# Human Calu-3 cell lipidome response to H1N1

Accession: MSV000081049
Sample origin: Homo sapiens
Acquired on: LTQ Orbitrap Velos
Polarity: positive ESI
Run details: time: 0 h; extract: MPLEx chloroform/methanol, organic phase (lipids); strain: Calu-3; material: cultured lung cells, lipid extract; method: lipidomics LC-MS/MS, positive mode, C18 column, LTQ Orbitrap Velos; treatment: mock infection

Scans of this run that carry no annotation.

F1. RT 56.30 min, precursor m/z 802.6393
184.0091	999
185.1085	147
371.3251	31
385.2887	79
416.4756	77
418.3592	452
505.3459	40
580.5369	29
617.5906	36
661.6761	37
678.5918	61
679.5894	53
704.5348	46
743.6082	53
757.7107	46
759.4993	97
784.0879	35
784.8192	100

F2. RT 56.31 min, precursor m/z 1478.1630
692.5796	21
718.6391	943
719.6869	54
732.6381	246
733.6738	140
734.6259	83
744.6535	118
745.6416	93
746.6798	44
758.6611	99
759.7663	123
760.6603	999
761.3131	28
774.5881	182
845.8252	19
901.7673	60
943.7103	91
1419.2094	67

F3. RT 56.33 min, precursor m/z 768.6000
183.9983	999
250.2556	48
328.0731	55
346.3890	14
436.3687	57
472.3807	55
585.6901	117
627.5146	48
628.3041	42
670.5118	357
677.0603	56
692.4954	11
708.6566	64
709.5981	830
711.0734	26
750.9209	107

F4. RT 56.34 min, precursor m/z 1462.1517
478.4171	14
718.5854	915
719.2061	30
732.6008	144
744.6144	999
745.5115	29
758.5911	132
842.6350	11
868.7252	13
901.6765	73
927.6664	55
1403.1532	55

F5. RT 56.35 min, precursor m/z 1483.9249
364.2344	166
591.6342	172
681.5746	298
707.4420	137
720.7157	382
721.7397	281
722.6868	245
732.7458	345
740.6453	999
752.6207	319
761.6123	206
762.6074	94
763.6371	206
766.5714	791
948.4227	103
1243.8973	87
1424.2659	108
1426.2806	111

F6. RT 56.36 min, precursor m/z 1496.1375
603.6306	296
718.5998	320
719.6552	424
720.6458	999
721.6161	796
733.7382	290
734.6935	197
735.7307	239
744.6815	466
752.5667	226
760.7145	209
761.7087	289
774.7433	642
775.6967	988
776.6638	738
777.6123	313
789.4169	277
1137.1018	191

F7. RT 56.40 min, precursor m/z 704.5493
109.1013	14
184.0731	999
185.0768	40
265.2538	16
266.2548	17
266.2832	31
267.2877	50
268.2903	17
313.2718	42
314.2774	68
315.2800	40
339.2892	525
340.2925	908
341.2956	560
364.2608	80
365.2646	144
366.2677	80
686.5368	39

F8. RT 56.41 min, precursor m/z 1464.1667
718.6511	715
719.6709	747
720.6631	599
732.6752	109
733.7151	104
734.7198	78
744.6726	999
745.6705	810
746.6337	225
758.6752	159
759.6633	131
760.7668	28
901.7234	37
902.7437	69
927.8135	83
928.7698	71
1404.1868	65
1405.1785	57

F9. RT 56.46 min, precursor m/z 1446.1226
364.2509	50
603.6313	387
684.5052	12
702.5854	115
742.6528	12
743.8307	86
744.5979	999
745.8396	16
835.4387	15
966.9946	91
1305.1746	11
1409.3495	13
1428.0681	20

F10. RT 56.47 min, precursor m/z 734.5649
184.0042	999
185.0605	63
186.1286	22
266.3170	47
496.4965	20
588.6329	14
591.6663	20
592.7415	28
593.5979	337
610.6703	46
724.4934	13

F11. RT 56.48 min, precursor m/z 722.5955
184.0232	999
185.0493	364
185.9987	81
210.7909	12
483.3938	35
576.6332	13
577.5898	30
598.6803	32
624.5006	19
680.4117	11
696.5632	12
703.6620	12

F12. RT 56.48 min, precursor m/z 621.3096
159.1516	63
168.1373	49
241.3035	117
271.1954	82
275.1745	81
335.1901	251
341.2587	101
354.3531	61
377.1592	133
433.2585	516
434.7894	80
509.2812	472
546.8403	72
562.0602	61
565.2994	999
602.6135	72
603.3636	264
611.9642	91

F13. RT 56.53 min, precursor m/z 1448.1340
339.2975	46
603.5688	51
604.6714	254
605.6422	120
683.8773	38
702.6427	47
703.6483	99
704.6791	55
718.6974	32
726.5952	36
743.1759	44
744.5341	523
745.7034	851
746.6353	999
747.3815	43
928.7354	31
968.9233	119
1374.2174	38

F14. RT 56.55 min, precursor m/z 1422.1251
579.5941	31
678.6303	60
690.5264	34
704.0785	42
718.6963	153
719.6308	149
720.7560	999
721.6235	60
901.7015	31
943.0632	48
980.7794	57
1055.6940	44
1127.1453	43
1236.2593	43
1280.0585	44
1359.9135	69
1403.3971	33
1404.8840	71

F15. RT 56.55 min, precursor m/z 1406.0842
339.2189	155
340.3562	86
341.4157	39
364.2913	354
365.2556	155
366.3241	56
463.4178	30
561.5146	54
562.5676	136
563.5849	74
685.6125	40
702.5673	580
703.5374	999
704.6335	523
924.9368	95
925.8881	241
926.8876	206
1264.9131	32

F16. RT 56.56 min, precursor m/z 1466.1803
718.6641	57
719.7246	86
720.6636	999
721.6481	762
722.7212	124
734.6682	134
735.6748	93
744.6255	449
745.6615	608
746.6323	446
747.6104	119
758.6650	83
759.6561	101
760.6323	75
927.7161	52
928.7424	76
1406.0669	63
1407.2239	49

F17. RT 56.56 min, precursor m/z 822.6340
184.0057	999
184.9825	68
186.0574	20
262.0706	14
639.6014	160
763.5354	617

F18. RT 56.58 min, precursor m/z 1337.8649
592.6030	148
614.2296	212
648.2924	60
743.8036	207
751.6421	42
768.6414	119
777.3501	53
784.7999	117
954.3143	144
970.8900	120
972.8682	219
1117.0759	63
1134.8352	311
1161.0948	159
1309.7432	185
1320.0177	999

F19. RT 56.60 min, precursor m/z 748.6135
184.0166	999
185.0006	246
186.0257	111

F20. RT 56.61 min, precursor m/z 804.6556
184.0821	551
261.9309	81
375.9112	76
418.4270	117
466.8511	265
547.4133	156
599.4909	171
619.8813	136
658.3822	160
698.5822	95
745.6421	999
746.4286	330
760.6660	122
786.9500	465
788.6495	366

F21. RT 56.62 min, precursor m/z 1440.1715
718.6816	67
719.6833	98
720.6385	999
721.6278	169
722.6774	35
732.6278	16
733.7643	24
734.6561	151
735.7207	20
805.8088	13
902.8278	24
903.7395	85
904.8259	12
1380.4539	12
1381.2737	32

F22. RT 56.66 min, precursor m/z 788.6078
184.0065	999
185.0653	291
186.1053	81
490.3257	31
491.3616	20
492.3548	13
503.1868	30
504.3147	30
505.2454	37
507.3810	21
520.4395	13
522.3026	12
651.5978	13
665.6095	25
690.5802	65
729.7870	20
770.5587	56

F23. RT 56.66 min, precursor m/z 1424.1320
654.8735	255
704.5951	377
706.6324	283
713.9009	32
718.6642	640
720.8040	999
721.7548	165
740.7141	192
746.7188	177
763.5322	106
901.7634	225
1364.1664	134
1405.4961	101

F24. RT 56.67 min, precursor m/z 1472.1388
629.6620	901
702.7584	157
721.7452	396
722.7404	210
723.6479	409
724.7444	200
725.5541	152
734.5388	148
748.7075	383
749.6835	343
750.6182	174
763.6758	195
768.6949	297
769.6329	366
770.7146	999
1111.6093	758
1112.6256	311
1113.3938	150

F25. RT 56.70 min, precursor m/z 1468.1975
720.6520	840
721.6580	859
722.6162	259
723.6593	42
734.6704	133
735.6719	131
745.6885	39
746.7028	787
747.6704	999
748.6728	204
760.6648	141
761.6656	177
903.7236	62
904.6733	90
929.6915	57
930.7010	100
1408.1890	94
1409.2808	50

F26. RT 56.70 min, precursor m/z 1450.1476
606.7256	124
692.7247	118
706.6133	139
718.5760	336
720.6242	305
721.3965	178
730.7488	177
732.6777	401
744.0658	63
744.7260	999
746.0015	170
746.7671	529
747.5441	222
748.5530	127
889.5157	256
930.8950	115
969.9952	70
1380.1710	84

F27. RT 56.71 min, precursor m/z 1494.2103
720.6977	110
721.6874	25
745.7497	45
746.7047	815
747.6802	999
748.6628	317
749.6688	36
760.7034	113
761.7097	178
762.6885	44
772.7377	18
774.6630	55
832.8457	23
929.7523	71
930.8224	101
931.7797	23
1434.2614	48
1435.1605	40

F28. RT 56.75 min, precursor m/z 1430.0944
339.3751	205
364.2682	178
390.2361	374
392.3365	44
462.3429	38
561.6114	78
586.7379	13
587.6980	210
701.2117	14
702.5328	514
710.7454	31
712.1982	13
727.3524	31
728.5973	999
950.9528	383
978.9746	23
1099.0435	15
1289.2184	21

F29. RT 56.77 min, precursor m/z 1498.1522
720.7288	94
721.6478	115
722.6985	197
734.7155	112
747.0013	122
747.7440	145
748.6579	335
749.6947	378
750.7051	194
764.7812	75
775.7688	107
776.7228	130
1113.0128	91
1124.6008	999
1125.6564	799
1137.2804	578
1138.1547	919
1139.0833	154

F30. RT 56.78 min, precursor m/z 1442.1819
720.6472	999
721.6607	998
722.7023	250
734.6535	119
735.7717	151
736.7592	29
903.8274	53
904.7906	104
905.7961	52
1382.2119	47
1383.2223	50

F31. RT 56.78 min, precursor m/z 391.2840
95.0853	12
109.1015	10
149.0231	223
293.3030	999
294.3157	15
391.2795	328

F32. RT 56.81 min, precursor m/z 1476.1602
706.5446	121
718.6301	147
720.8137	312
730.7181	217
732.1027	171
732.7220	951
743.6893	80
744.5999	999
746.6592	404
756.6137	408
758.6727	325
770.6543	81
773.6492	116
774.6230	361
1103.4457	84
1104.3237	205
1417.1072	101
1434.7454	94

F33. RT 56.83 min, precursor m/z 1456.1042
587.5405	88
706.7042	95
720.7161	999
721.6406	731
722.7489	190
723.7793	130
728.8554	89
733.7507	383
734.7599	270
735.8173	354
736.7443	202
749.7011	149
776.6415	84
900.9104	112
904.6890	124
918.8264	227
1299.8037	116
1304.8114	110

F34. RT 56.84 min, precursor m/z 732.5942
184.0278	158
296.2924	316
464.4685	259
465.4460	178
478.4005	232
491.2869	60
587.5460	424
608.6052	107
634.6492	999
635.5930	703
714.5665	124
720.3271	44

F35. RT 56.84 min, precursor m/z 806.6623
95.0854	25
106.8866	24
124.9997	23
146.9816	49
184.0729	852
185.0773	34
250.2521	147
262.2525	999
264.2679	94
280.2623	78
358.1669	39
437.0781	21
623.4428	308
626.5926	77
628.6031	36
643.5547	23
793.8802	24
806.6530	26

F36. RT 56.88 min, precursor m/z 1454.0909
392.4175	153
702.7834	53
706.6014	85
707.7395	168
720.6901	999
721.6796	813
732.6996	295
733.7000	560
734.7092	320
735.6960	63
745.9376	80
746.7565	439
747.5939	398
748.6782	249
752.7133	156
890.9000	77
916.9617	55
974.9420	65

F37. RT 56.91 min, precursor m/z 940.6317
284.2253	618
289.7130	168
335.1341	984
356.1884	371
465.3969	563
490.3753	463
517.4982	695
598.6910	999
616.7129	401
714.9437	273
730.6871	848
765.8297	219
792.5800	658
883.4940	226
921.7301	400
922.4358	447
923.6556	720
939.0204	785

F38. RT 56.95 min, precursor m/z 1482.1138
720.6332	899
721.6922	999
722.5945	234
733.7620	84
734.6743	290
735.6375	283
746.6606	234
747.6614	314
748.8076	134
749.6544	88
760.6493	640
761.6390	800
762.6882	271
774.6451	150
775.6600	170
943.7671	85
944.7737	112
1422.2649	115

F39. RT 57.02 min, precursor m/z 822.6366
184.0049	974
185.0499	180
185.9772	191
440.2443	54
505.3257	67
541.1511	68
547.9587	54
558.3724	54
639.6038	94
641.6948	172
663.4413	67
697.7839	119
701.7926	53
738.1375	139
765.6508	999
781.7194	74
806.8370	173
811.3170	63

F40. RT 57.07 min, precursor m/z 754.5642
361.2897	161
362.3062	251
363.2860	124
364.3083	10
392.3260	732
393.3060	999
394.3058	459
613.6215	95
695.5222	20
735.6204	106
736.6215	232

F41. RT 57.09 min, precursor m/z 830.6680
184.0709	999
384.2820	207
493.5591	250
515.3745	331
516.3527	381
532.5436	749
535.2701	211
541.0634	214
551.4572	283
558.4281	210
647.6963	212
708.6527	344
753.2655	333
771.4144	774
787.4388	796
788.9285	331
812.8828	708
814.3876	222

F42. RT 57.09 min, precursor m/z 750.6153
95.0856	19
104.1070	19
109.1012	12
120.9661	80
121.1010	12
124.9997	28
145.9978	11
164.0082	102
184.0731	999
185.0768	399
186.0775	388
187.0809	81
188.0815	12
305.2839	18
441.2372	38
587.5395	28
609.5211	32
707.4984	63

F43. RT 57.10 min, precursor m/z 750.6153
183.9730	508
185.0087	298
185.9999	246
187.0272	87
364.2485	142
387.3155	64
390.3500	162
392.3277	34
412.2973	171
441.2685	36
459.2174	41
609.5409	57
626.5861	106
627.6562	111
653.6399	34
707.5107	999
708.6335	172
732.6553	66

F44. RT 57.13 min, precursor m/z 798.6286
184.0043	999
185.0169	167
185.9882	102
309.0523	24
311.3366	30
368.2703	31
414.4199	23
504.3926	43
505.0285	27
591.7279	66
615.5742	48
657.5996	204
675.5312	53
725.5632	23
738.8002	33
739.6207	292
755.5586	320
780.8345	35

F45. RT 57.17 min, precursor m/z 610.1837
149.0448	174
167.0554	32
221.0843	286
225.0427	23
239.0949	127
266.9991	48
268.9778	14
281.0511	147
285.0096	288
299.0616	194
326.9659	14
344.9765	46
355.0700	999
373.0804	15
400.9844	125
415.0368	98
418.9950	62
489.0551	21

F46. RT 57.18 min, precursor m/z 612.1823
149.0446	259
221.0839	308
222.0845	87
223.0804	124
239.0944	139
281.0507	150
283.0475	113
285.0092	243
286.0099	106
287.0065	221
299.0609	161
300.0607	85
301.0591	126
355.0695	612
356.0703	418
357.0672	999
402.9820	136
417.0338	122

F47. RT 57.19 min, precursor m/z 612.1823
221.0323	46
222.1005	19
223.1374	20
267.0523	18
269.0130	16
281.0495	47
282.0869	18
283.0312	36
355.0552	633
356.0747	384
357.0806	999
371.1369	30
372.1619	20
373.0790	64
417.0538	16
491.1131	16
579.1407	98
595.1631	73

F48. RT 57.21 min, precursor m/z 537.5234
113.0522	28
123.0899	22
127.1144	151
141.1543	136
151.1936	22
155.1382	263
165.1694	28
183.1953	42
193.1654	63
225.1864	465
239.2234	80
257.3250	53
263.3083	272
279.3364	16
281.2165	999
297.3375	260
395.4713	11
523.2224	13

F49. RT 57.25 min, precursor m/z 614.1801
149.0446	218
151.0415	120
221.0842	229
222.0840	118
223.0802	271
283.0476	144
285.0088	126
286.0086	111
287.0062	301
299.0613	100
301.0582	191
355.0694	202
356.0700	265
357.0671	999
358.0677	423
359.0652	612
404.9788	111
419.0320	104

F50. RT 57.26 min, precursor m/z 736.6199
92.0306	14
97.1014	32
124.9997	24
146.9816	104
184.0731	999
185.0766	208
186.0773	103
294.0244	17
294.3153	198
295.3186	182
296.3227	75
302.9648	16
536.5845	15
547.1374	15
549.9399	15
580.2195	17
586.4717	19
612.9969	18

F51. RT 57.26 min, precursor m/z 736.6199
151.8712	33
196.9456	30
294.3465	478
295.2944	380
296.1821	154
378.4182	32
450.3774	32
468.3227	42
589.7194	206
590.6670	774
597.3798	38
598.3628	39
611.6416	168
612.6440	999
613.6732	38
637.6783	32
650.4177	31
719.1494	53

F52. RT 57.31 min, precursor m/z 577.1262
160.0657	158
247.2137	362
264.2860	419
281.0304	705
282.1673	531
295.0153	235
303.2152	173
341.3109	273
355.1244	934
415.0810	999
435.4307	298
479.1735	293
489.2066	594
502.5820	193
520.4078	319
521.6006	320
558.8028	871
559.8073	411

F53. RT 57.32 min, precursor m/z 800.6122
166.1147	43
184.0088	578
198.1087	49
295.0623	27
414.3627	75
440.3715	61
489.4249	81
507.4871	135
532.2737	39
536.3693	35
548.4514	36
658.4596	29
659.6362	155
677.7264	112
740.7385	46
757.6056	999
758.5812	86
782.5891	34

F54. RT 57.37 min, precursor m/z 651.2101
206.2493	42
207.0045	51
293.1754	151
387.3048	165
566.3419	32
632.6916	448
633.7112	999
635.4915	89

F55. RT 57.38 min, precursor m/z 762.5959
183.9875	999
184.9751	209
186.0527	142
295.3649	299
296.3199	343
320.3777	92
353.0122	45
449.8897	81
456.2544	55
463.2955	65
464.1380	72
470.2738	79
478.3323	52
551.8922	94
637.6084	65
667.4989	60
736.4371	62
745.4346	124

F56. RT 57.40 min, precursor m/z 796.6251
183.9901	999
510.4721	15
613.5591	21
655.5826	418
736.5757	30
737.5823	203

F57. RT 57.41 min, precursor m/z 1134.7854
490.2593	214
537.6057	164
563.6421	249
630.5890	138
747.6884	250
761.7488	281
768.7660	230
770.7065	183
773.9021	373
774.7036	275
792.8729	168
897.6348	142
902.7195	206
992.2002	293
1086.2306	301
1106.9741	145
1116.8182	999
1117.5708	215

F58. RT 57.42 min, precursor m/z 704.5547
95.0858	15
97.1010	23
109.1014	18
111.1170	15
121.1007	19
125.0001	22
149.1328	14
184.0731	999
185.0769	79
266.2832	19
267.2890	31
339.2895	180
340.2926	304
341.2960	180
364.2614	33
365.2647	43
366.2676	24
563.5401	57

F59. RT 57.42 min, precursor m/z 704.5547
183.9110	151
302.0979	89
379.3218	254
391.4714	376
448.4676	206
559.5248	214
563.6003	605
661.5207	475
677.2003	347
687.1486	999
688.0696	93

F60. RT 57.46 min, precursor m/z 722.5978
124.9997	20
184.0731	999
185.0768	250
186.0775	103

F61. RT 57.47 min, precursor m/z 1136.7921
537.6633	398
563.6844	839
631.6753	290
720.6404	499
746.7267	607
763.6169	348
764.7114	997
765.8110	319
855.1772	723
856.2607	454
868.0984	973
869.0326	637
869.8356	404
905.4683	609
964.5337	477
982.8000	298
990.7015	999
1118.7861	677

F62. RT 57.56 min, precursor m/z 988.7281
364.3218	188
388.0908	181
389.9448	344
423.1490	220
425.1970	260
426.1418	999
426.7985	197
428.2077	234
510.5455	221
537.5601	252
539.6821	183
563.7415	276
646.7937	308
647.4740	277
690.7059	226
816.9932	323
823.8813	248
848.0565	271

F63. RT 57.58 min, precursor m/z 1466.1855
718.5408	42
719.7009	79
720.6240	844
721.5620	59
722.6546	24
733.7759	19
734.6691	138
744.6927	25
745.9075	63
746.6301	999
747.6781	105
748.6902	26
760.6550	202
831.8125	19
902.9741	13
903.7992	63
929.7402	94
1407.1807	46

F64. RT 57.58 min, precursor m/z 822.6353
184.0376	999
185.0110	30
464.3991	10
482.4481	21
554.6060	23
639.6106	117
642.6981	15
724.6726	15
743.7303	12
763.6375	253
764.4529	24
804.9020	14

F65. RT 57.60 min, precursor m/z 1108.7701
483.2565	263
490.5936	606
492.4942	389
529.4980	299
563.7588	257
760.6117	589
763.6322	225
824.2849	242
842.5826	257
875.2451	336
954.7747	378
1020.6655	441
1026.7980	695
1049.5637	327
1065.2478	250
1076.5889	315
1085.9756	319
1091.1544	999

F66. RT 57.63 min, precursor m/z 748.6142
184.0506	999
185.0510	296
186.0576	123
605.6517	29
606.6637	33
607.6123	392
608.4171	12

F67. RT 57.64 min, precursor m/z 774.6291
184.0189	999
184.9972	216
186.0077	81
414.3922	17
510.5437	13
633.6871	40
651.7369	16
731.5277	117

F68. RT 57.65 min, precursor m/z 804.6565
184.0103	999
186.1763	383
255.7122	141
418.3879	236
454.4684	268
465.0336	506
466.5257	248
492.4526	512
518.3461	272
520.6362	266
613.7231	473
662.6665	534
671.5758	274
745.6493	388
746.4518	212
761.7382	544
786.8430	299

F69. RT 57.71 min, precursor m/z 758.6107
184.0585	999
223.2408	62
234.2127	70
249.0059	62
294.2752	211
474.2760	179
491.5132	76
494.2532	88
504.5006	68
597.1254	65
613.8408	103
634.4706	79
635.6463	738
658.6047	58
699.6139	188
700.2216	67
721.6042	106
739.7870	72

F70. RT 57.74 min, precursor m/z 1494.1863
606.6741	20
720.6565	80
721.6377	68
735.7479	14
746.6499	800
747.6443	999
748.6272	205
760.6404	117
761.6471	158
762.6625	35
772.6136	63
773.6527	83
774.6630	24
929.7290	59
930.6711	78
931.7194	23
1434.1287	50
1435.1207	23

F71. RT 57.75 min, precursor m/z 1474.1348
337.3292	24
364.3038	92
390.4424	72
392.2632	65
587.5360	35
605.6962	999
606.4990	35
631.7783	31
710.6753	61
728.5012	403
746.5912	683
769.6809	23
772.5898	27
968.9452	64
995.0457	64
996.9294	62
1333.3130	19
1386.7000	31

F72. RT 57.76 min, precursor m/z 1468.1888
720.6245	816
721.6401	891
722.7117	200
734.7028	113
735.6573	123
736.7366	44
746.6705	952
747.6492	999
748.5999	255
760.6346	136
761.6404	163
762.4907	42
903.5299	49
904.7908	95
929.7532	42
930.7297	132
1408.1096	73
1409.1724	58

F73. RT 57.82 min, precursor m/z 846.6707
183.9925	291
464.3643	340
465.5379	46
466.5193	57
492.4391	56
537.5485	57
562.3903	51
564.4575	67
595.4709	28
663.4821	29
705.6879	318
723.3849	26
748.6472	51
786.6630	230
787.6090	999
790.2726	34
828.6494	135
829.6322	43

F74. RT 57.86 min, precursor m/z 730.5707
165.2025	71
168.0945	191
418.1743	150
423.0701	106
590.1499	150
612.2415	229
632.4153	201
633.6574	234
717.1541	103
728.5568	82
730.5797	999
